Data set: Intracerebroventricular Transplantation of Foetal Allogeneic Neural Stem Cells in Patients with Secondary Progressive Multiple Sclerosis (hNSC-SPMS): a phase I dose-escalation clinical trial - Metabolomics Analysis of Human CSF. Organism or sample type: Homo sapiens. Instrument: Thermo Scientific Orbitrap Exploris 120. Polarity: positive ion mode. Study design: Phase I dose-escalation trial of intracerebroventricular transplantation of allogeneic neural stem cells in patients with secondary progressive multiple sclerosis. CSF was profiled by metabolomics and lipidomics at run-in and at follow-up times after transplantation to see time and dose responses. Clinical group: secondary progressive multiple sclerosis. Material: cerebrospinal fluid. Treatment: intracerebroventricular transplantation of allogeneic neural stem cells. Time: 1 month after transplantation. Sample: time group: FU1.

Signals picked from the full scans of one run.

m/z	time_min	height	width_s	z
90.0283	0.58	1.8e5	2	-
70.5141	0.58	1.0e5	2	-
91.0277	0.59	7.1e5	2	-
99.0338	0.59	2.4e5	2	-
243.0536	0.59	2.2e5	2	-
84.0114	0.59	1.8e5	2	-
127.0029	0.59	1.3e5	2	-
103.0505	0.59	1.3e5	2	-
93.0337	0.59	1.1e5	2	-
206.6489	0.59	1.1e5	2	-
88.5209	0.59	8.9e4	2	-
249.9257	0.59	6.5e4	2	-
117.9976	0.59	5.8e4	1	-
299.9638	0.59	5.5e4	2	-
257.9772	0.59	5.7e5	2	-
170.0410	0.59	4.7e5	1	-
218.1569	0.59	3.5e5	2	-
82.0225	0.59	3.4e5	2	-
88.0233	0.59	3.2e5	2	-
84.9599	0.59	3.1e5	2	-
284.0215	0.59	3.0e5	2	1
103.5426	0.59	3.0e5	2	-
216.9506	0.59	3.0e5	2	-
92.5225	0.59	2.7e5	2	-
92.5405	0.59	2.2e5	2	-
91.0236	0.59	2.1e5	2	-
280.9932	0.59	2.1e5	1	-
242.6232	0.59	2.1e5	2	-
317.0724	0.59	1.8e5	3	-
79.5196	0.59	1.4e5	2	-
97.9916	0.59	1.4e5	2	-
260.0102	0.59	1.4e5	2	-
273.9493	0.59	1.3e5	2	-
198.9402	0.59	1.2e5	2	-
128.5197	0.59	1.2e5	2	-
284.5807	0.59	1.1e5	2	-
172.0454	0.59	1.1e5	2	-
69.0317	0.59	1.1e5	2	-
172.0386	0.59	1.1e5	2	-
161.0295	0.59	9.8e4	2	-
129.9792	0.59	9.6e4	2	-
287.9590	0.59	9.5e4	2	-
231.0351	0.59	9.2e4	2	-
283.0263	0.59	9.0e4	2	-
113.0398	0.59	8.6e4	2	-
144.9921	0.59	8.5e4	2	-
206.0442	0.59	7.7e4	2	-
149.5973	0.59	7.1e4	2	-
250.6119	0.59	5.6e4	2	-
146.0298	0.60	8.6e5	2	1
111.0097	0.60	8.1e5	2	-
103.5517	0.60	6.9e5	2	-
168.0505	0.60	6.1e5	2	1
124.0412	0.60	5.6e5	2	-
103.0533	0.60	5.4e5	2	-
110.5417	0.60	5.4e5	2	-
103.0546	0.60	4.2e5	2	-
139.5273	0.60	3.9e5	3	-
104.5417	0.60	3.7e5	2	-
97.5517	0.60	3.7e5	2	-
97.0533	0.60	3.5e5	2	-
95.5457	0.60	3.5e5	2	-
280.0630	0.60	3.4e5	2	2
118.0351	0.60	3.1e5	2	-
103.5482	0.60	2.9e5	2	-
147.0251	0.60	2.7e5	2	-
75.0323	0.60	2.7e5	2	-
98.0346	0.60	2.5e5	2	-
156.0142	0.60	2.4e5	2	-
309.9746	0.60	2.2e5	2	1
119.0141	0.60	2.2e5	3	-
136.0081	0.60	2.1e5	3	-
84.0345	0.60	2.0e5	2	-
111.0393	0.60	1.9e5	2	-
134.0450	0.60	1.8e5	2	-
103.5607	0.60	1.7e5	2	-
423.9548	0.60	1.7e5	2	-
165.0509	0.60	1.7e5	2	-
142.0349	0.60	1.6e5	2	-
182.9625	0.60	1.6e5	2	-
144.0656	0.60	1.5e5	2	-
119.5145	0.60	1.5e5	1	-
79.5156	0.60	1.4e5	2	-
122.5371	0.60	1.4e5	1	-
78.0370	0.60	1.4e5	2	-
107.0398	0.60	1.4e5	2	-
92.5413	0.60	1.3e5	2	-
130.5220	0.60	1.3e5	2	-
282.0310	0.60	1.3e5	2	-
426.9537	0.60	1.2e5	1	-
140.0277	0.60	1.2e5	2	-
425.9522	0.60	1.2e5	1	-
164.0669	0.60	1.1e5	2	-
270.0309	0.60	1.1e5	2	-
400.9389	0.60	1.1e5	2	-
87.5344	0.60	1.1e5	2	-
97.5338	0.60	1.1e5	2	-
288.9559	0.60	1.0e5	2	-
174.0247	0.60	1.0e5	2	-
245.9948	0.60	9.9e4	2	-
140.0558	0.60	9.7e4	2	-
259.9748	0.60	9.4e4	1	-
161.9695	0.60	8.5e4	2	-
582.2081	0.60	7.8e4	2	-
70.5103	0.60	7.0e4	2	-
177.0510	0.60	6.3e4	1	-
258.9372	0.60	6.0e4	1	-
232.1727	0.60	5.9e4	2	-
193.0457	0.60	5.3e4	1	-
141.0509	0.60	7.8e5	2	1
272.9417	0.60	5.1e5	2	-
261.0054	0.60	4.6e5	2	1
82.0395	0.60	3.8e5	2	-
255.9389	0.60	3.2e5	2	-
93.0389	0.60	2.6e5	2	-
156.0506	0.60	2.3e5	2	-
219.9844	0.60	1.9e5	2	-
109.5607	0.60	1.7e5	2	-
250.9606	0.60	1.7e5	2	-
144.9822	0.60	1.6e5	1	-
318.0712	0.60	1.5e5	2	-
286.0259	0.60	1.5e5	2	-
195.0615	0.60	1.5e5	2	-
73.0280	0.60	1.5e5	2	-
234.9612	0.60	1.5e5	2	-
284.0802	0.60	1.4e5	2	-
108.0734	0.60	1.3e5	2	-
147.5161	0.60	1.2e5	2	-
242.9948	0.60	1.2e5	2	-
424.9556	0.60	1.2e5	2	-
234.1193	0.60	9.5e4	2	-
385.8756	0.60	9.3e4	2	-
337.9695	0.60	8.4e4	2	-
471.2076	0.60	8.0e4	2	-
353.9470	0.60	7.9e4	2	-
114.5585	0.60	7.7e4	2	-
162.9673	0.60	7.6e4	2	-
192.0617	0.60	7.0e4	2	-
99.0430	0.60	6.8e4	2	-
72.5295	0.60	5.5e4	1	-
218.9836	0.61	6.0e5	2	-
244.9468	0.61	5.5e5	2	1
170.0410	0.61	5.0e5	1	-
101.0963	0.61	1.5e5	2	-
114.9716	0.61	1.5e5	2	-
281.0617	0.61	1.4e5	2	-
76.0395	0.61	1.3e5	2	-
90.0454	0.61	1.2e5	2	-
227.9444	0.61	1.2e5	2	-
407.1024	0.61	1.0e5	1	-
239.0164	0.61	9.9e4	2	-
340.9165	0.61	9.5e4	2	-
73.0270	0.61	7.1e4	2	-
104.0534	0.61	7.0e4	2	-
184.0454	0.61	6.3e4	2	-
119.0857	0.61	4.1e5	2	-
121.0649	0.61	3.1e5	2	-
133.0973	0.61	1.5e5	1	-
220.9812	0.61	1.5e5	2	-
170.0964	0.61	1.3e5	2	-
317.5725	0.61	1.1e5	2	-
366.0995	0.61	1.1e5	1	-
90.0551	0.61	8.0e4	1	-
130.0863	0.62	2.5e5	2	-
286.9584	0.62	2.4e5	2	-
80.0343	0.62	1.8e5	1	-
140.5260	0.62	1.6e5	2	-
80.5320	0.62	1.4e5	3	-
116.0708	0.62	1.1e5	2	-
268.9605	0.62	8.3e5	1	1
291.9765	0.62	4.3e5	1	-
472.9104	0.62	3.6e5	1	-
404.9229	0.62	3.3e5	1	-
540.8983	0.62	2.3e5	1	-
304.9691	0.62	6.7e4	2	-
454.9124	0.62	7.9e5	1	1
522.8999	0.62	6.6e5	1	1
334.9151	0.62	3.8e5	2	-
250.9499	0.62	3.0e5	1	-
266.9275	0.62	2.1e5	2	-
177.9961	0.62	1.9e5	2	-
156.0421	0.62	1.4e5	2	-
358.9299	0.62	1.2e5	1	-
864.8367	0.62	9.3e4	1	-
174.0293	0.62	8.0e4	2	-
253.9096	0.62	7.3e4	1	-
590.8873	0.63	6.2e5	2	1
140.0682	0.63	6.1e5	2	-
714.8630	0.63	4.1e5	2	2
205.9578	0.63	4.0e5	2	-
782.8505	0.63	3.7e5	2	2
402.9026	0.63	3.2e5	1	-
470.8899	0.63	2.6e5	1	-
538.8772	0.63	2.6e5	2	-
749.3577	0.63	2.4e5	2	-
918.8258	0.63	2.3e5	2	2
727.8637	0.63	1.9e5	1	-
298.1874	0.63	1.9e5	2	-
646.8757	0.63	1.7e5	2	-
728.8613	0.63	1.4e5	1	-
